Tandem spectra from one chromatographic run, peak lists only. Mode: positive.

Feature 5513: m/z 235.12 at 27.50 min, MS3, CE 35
mass <- c(109.972, 137.858, 162.143, 166.061, 189.999, 191.191, 207.182, 217.153, 218.203)
height <- c(28, 12, 69, 100, 33, 6, 70, 31, 6)

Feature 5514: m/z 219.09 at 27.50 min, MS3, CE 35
mass <- c(72.057, 119.932, 174.114)
height <- c(5, 100, 14)

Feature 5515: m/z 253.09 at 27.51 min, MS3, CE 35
mass <- c(235.183)
height <- c(100)

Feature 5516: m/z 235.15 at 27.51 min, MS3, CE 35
mass <- c(109.975, 137.957, 162.024, 165.948, 190.025, 207.113, 217.120, 218.059)
height <- c(49, 23, 75, 100, 31, 71, 24, 5)

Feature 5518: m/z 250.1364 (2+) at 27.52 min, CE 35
mass <- c(120.018, 155.999, 219.094, 220.196, 235.097, 236.199, 352.346)
height <- c(4, 6, 100, 16, 95, 11, 11)

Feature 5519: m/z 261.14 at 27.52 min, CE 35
mass <- c(243.068, 244.126)
height <- c(100, 40)

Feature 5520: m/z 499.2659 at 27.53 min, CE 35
mass <- c(235.161, 236.124, 253.133, 254.148, 482.300)
height <- c(49, 15, 100, 32, 7)

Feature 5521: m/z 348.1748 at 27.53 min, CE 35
mass <- c(189.114, 199.086, 217.064, 247.195, 281.061, 330.243, 339.120)
height <- c(9, 11, 100, 6, 5, 20, 8)

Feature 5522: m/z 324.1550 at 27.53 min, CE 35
mass <- c(218.960, 235.074, 268.176, 301.803, 306.148, 315.047)
height <- c(53, 8, 48, 10, 100, 10)

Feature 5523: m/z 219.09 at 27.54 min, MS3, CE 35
mass <- c(120.046, 174.161)
height <- c(100, 8)

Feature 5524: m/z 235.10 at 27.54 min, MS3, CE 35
mass <- c(69.903, 110.001, 137.874, 162.026, 165.968, 189.969, 207.011, 217.054)
height <- c(7, 42, 18, 78, 100, 35, 73, 25)

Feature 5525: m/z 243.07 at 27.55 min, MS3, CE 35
mass <- c(132.042, 197.021, 225.088)
height <- c(5, 100, 33)

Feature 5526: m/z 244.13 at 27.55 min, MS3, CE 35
mass <- c(132.044, 133.158, 197.053, 198.132, 226.028)
height <- c(4, 9, 5, 100, 83)

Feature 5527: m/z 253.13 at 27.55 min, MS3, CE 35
mass <- c(235.106)
height <- c(100)

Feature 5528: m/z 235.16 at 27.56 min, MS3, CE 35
mass <- c(109.904, 137.818, 162.089, 165.958, 190.037, 207.178, 217.266)
height <- c(41, 11, 87, 100, 36, 87, 53)

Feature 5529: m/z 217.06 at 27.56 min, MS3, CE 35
mass <- c(170.030, 171.159, 189.078, 199.044, 200.101)
height <- c(20, 7, 100, 69, 7)

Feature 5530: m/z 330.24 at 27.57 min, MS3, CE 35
mass <- c(170.828, 181.050, 200.785, 217.074, 225.064, 243.266, 262.817, 267.191, 283.114, 283.982, 285.257, 286.101, 301.875, 312.234, 313.046)
height <- c(8, 11, 8, 76, 17, 19, 9, 11, 81, 24, 7, 6, 4, 100, 10)

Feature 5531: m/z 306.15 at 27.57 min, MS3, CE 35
mass <- c(187.057, 219.122, 235.138, 289.130)
height <- c(100, 4, 49, 4)

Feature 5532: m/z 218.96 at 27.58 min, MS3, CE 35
mass <- c(191.096)
height <- c(100)

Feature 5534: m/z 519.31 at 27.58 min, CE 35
mass <- c(200.991, 260.214, 370.232, 388.326, 392.409, 401.413, 409.906, 418.878, 456.222, 483.341, 484.230, 488.146, 493.371, 501.060, 502.193, 510.052, 510.837)
height <- c(10, 19, 5, 7, 5, 6, 72, 4, 5, 8, 11, 5, 4, 100, 19, 35, 6)

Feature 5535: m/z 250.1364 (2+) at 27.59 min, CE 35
mass <- c(120.059, 156.130, 219.101, 220.103, 235.125, 236.190, 352.201)
height <- c(4, 7, 100, 12, 93, 7, 9)

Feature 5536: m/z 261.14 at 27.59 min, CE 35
mass <- c(243.125, 244.090)
height <- c(100, 41)

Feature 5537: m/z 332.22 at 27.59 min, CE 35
mass <- c(185.127, 213.024, 215.159, 227.073, 243.155, 314.168, 322.746)
height <- c(7, 100, 6, 10, 34, 72, 14)

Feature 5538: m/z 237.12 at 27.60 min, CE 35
mass <- c(120.027, 220.031)
height <- c(100, 4)

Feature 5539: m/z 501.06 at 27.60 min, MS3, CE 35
mass <- c(370.164, 400.763, 401.592, 409.928, 483.260, 484.220, 492.613)
height <- c(6, 13, 4, 100, 16, 5, 5)

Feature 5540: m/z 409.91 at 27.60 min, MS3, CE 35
mass <- c(314.107, 315.119, 377.436, 378.243, 379.117, 386.057, 387.600, 392.476, 400.678, 401.420)
height <- c(31, 6, 8, 9, 11, 10, 29, 20, 77, 100)

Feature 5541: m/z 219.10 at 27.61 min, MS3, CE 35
mass <- c(72.038, 119.937, 174.073)
height <- c(6, 100, 8)

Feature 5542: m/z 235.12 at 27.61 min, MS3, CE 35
mass <- c(109.990, 137.945, 162.019, 166.045, 190.054, 207.063, 217.169, 218.219)
height <- c(60, 21, 95, 100, 34, 84, 29, 11)

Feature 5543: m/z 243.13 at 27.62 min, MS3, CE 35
mass <- c(83.019, 196.341, 197.180, 224.951)
height <- c(4, 15, 100, 37)

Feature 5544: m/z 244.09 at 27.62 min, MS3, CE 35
mass <- c(133.032, 197.172, 198.119, 225.509, 226.122)
height <- c(7, 22, 100, 5, 74)

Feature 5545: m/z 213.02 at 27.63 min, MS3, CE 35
mass <- c(185.120)
height <- c(100)

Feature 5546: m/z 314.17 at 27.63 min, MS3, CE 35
mass <- c(201.026, 213.009, 215.069, 229.123, 236.298, 243.120, 267.445, 269.344, 296.244, 297.231)
height <- c(90, 10, 97, 100, 5, 58, 8, 4, 5, 5)

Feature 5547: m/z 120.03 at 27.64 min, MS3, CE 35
mass <- c(90.969, 93.021, 103.152, 111.538)
height <- c(10, 47, 100, 9)

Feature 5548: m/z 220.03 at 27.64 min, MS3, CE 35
mass <- c(131.161, 157.233, 173.421, 174.142, 192.098, 202.040)
height <- c(15, 8, 11, 100, 91, 36)

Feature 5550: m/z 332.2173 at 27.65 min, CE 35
mass <- c(185.065, 212.990, 227.023, 243.107, 314.184, 322.855)
height <- c(8, 100, 9, 16, 71, 10)

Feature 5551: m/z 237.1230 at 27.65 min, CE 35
mass <- c(119.940, 191.030, 219.055, 220.044)
height <- c(100, 4, 4, 4)

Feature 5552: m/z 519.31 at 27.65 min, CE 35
mass <- c(201.160, 242.159, 260.119, 370.406, 400.864, 409.925, 410.976, 417.094, 418.175, 419.200, 483.433, 484.216, 489.143, 492.175, 501.050, 502.002, 505.343, 509.986, 511.013)
height <- c(6, 6, 14, 4, 8, 80, 5, 4, 6, 6, 10, 9, 5, 8, 100, 19, 5, 40, 9)

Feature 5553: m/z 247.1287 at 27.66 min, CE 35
mass <- c(182.974, 201.080, 210.862, 212.100, 228.995, 230.051)
height <- c(5, 39, 22, 9, 100, 6)

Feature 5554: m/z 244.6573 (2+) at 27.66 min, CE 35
mass <- c(198.089, 201.112, 221.710, 226.140, 227.115, 229.071, 235.642, 236.326, 260.235, 371.289, 375.337, 389.282)
height <- c(4, 4, 7, 4, 5, 13, 17, 5, 16, 22, 34, 100)

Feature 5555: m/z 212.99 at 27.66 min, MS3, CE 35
mass <- c(185.110)
height <- c(100)

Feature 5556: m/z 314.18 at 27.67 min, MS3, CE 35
mass <- c(201.136, 213.043, 215.014, 229.179, 243.179, 267.197, 296.146, 299.774)
height <- c(50, 4, 72, 100, 31, 4, 7, 5)

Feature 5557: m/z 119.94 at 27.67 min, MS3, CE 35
mass <- c(79.046, 90.967, 92.805, 102.833)
height <- c(18, 15, 52, 100)

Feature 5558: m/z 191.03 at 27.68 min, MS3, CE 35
mass <- c(120.007, 146.317)
height <- c(100, 4)

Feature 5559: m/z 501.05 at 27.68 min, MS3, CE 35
mass <- c(288.344, 374.932, 400.798, 401.708, 410.005, 426.268, 435.643, 483.402, 484.210)
height <- c(6, 8, 26, 9, 100, 10, 6, 18, 13)

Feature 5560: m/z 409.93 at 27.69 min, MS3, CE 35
mass <- c(132.928, 152.904, 199.040, 267.271, 279.948, 314.224, 315.207, 334.751, 344.487, 355.551, 377.178, 378.153, 379.090, 383.321, 386.164, 387.978, 392.235, 395.786, 400.741, 401.501)
height <- c(11, 5, 20, 5, 6, 30, 6, 8, 7, 6, 6, 6, 6, 9, 15, 6, 31, 13, 100, 36)

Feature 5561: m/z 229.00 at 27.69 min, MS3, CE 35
mass <- c(182.988, 187.074, 201.040, 210.816, 211.980)
height <- c(18, 25, 46, 100, 67)

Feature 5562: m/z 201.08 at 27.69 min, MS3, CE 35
mass <- c(86.025, 133.020, 138.014, 141.020, 156.098, 183.074, 184.028)
height <- c(18, 10, 4, 38, 14, 100, 18)

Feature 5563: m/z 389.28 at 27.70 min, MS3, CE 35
mass <- c(240.120, 371.348)
height <- c(19, 100)

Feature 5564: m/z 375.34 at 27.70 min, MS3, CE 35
mass <- c(129.032, 130.026, 147.038, 175.039, 183.003, 226.162, 228.956, 240.466, 244.298, 258.183, 260.250, 276.153, 339.253, 340.315, 357.455)
height <- c(5, 20, 100, 14, 6, 18, 68, 7, 6, 49, 19, 59, 39, 11, 17)

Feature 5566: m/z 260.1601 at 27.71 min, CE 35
mass <- c(242.143, 243.121)
height <- c(100, 73)

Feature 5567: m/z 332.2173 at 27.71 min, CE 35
mass <- c(185.172, 213.028, 227.123, 243.143, 314.216)
height <- c(9, 100, 5, 5, 68)

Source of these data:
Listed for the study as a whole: food metagenome, blank sample
Instrument: LTQ-FT (Thermo Fisher Scientific)
Sample: food: Natto; organism: food metagenome
Dataset: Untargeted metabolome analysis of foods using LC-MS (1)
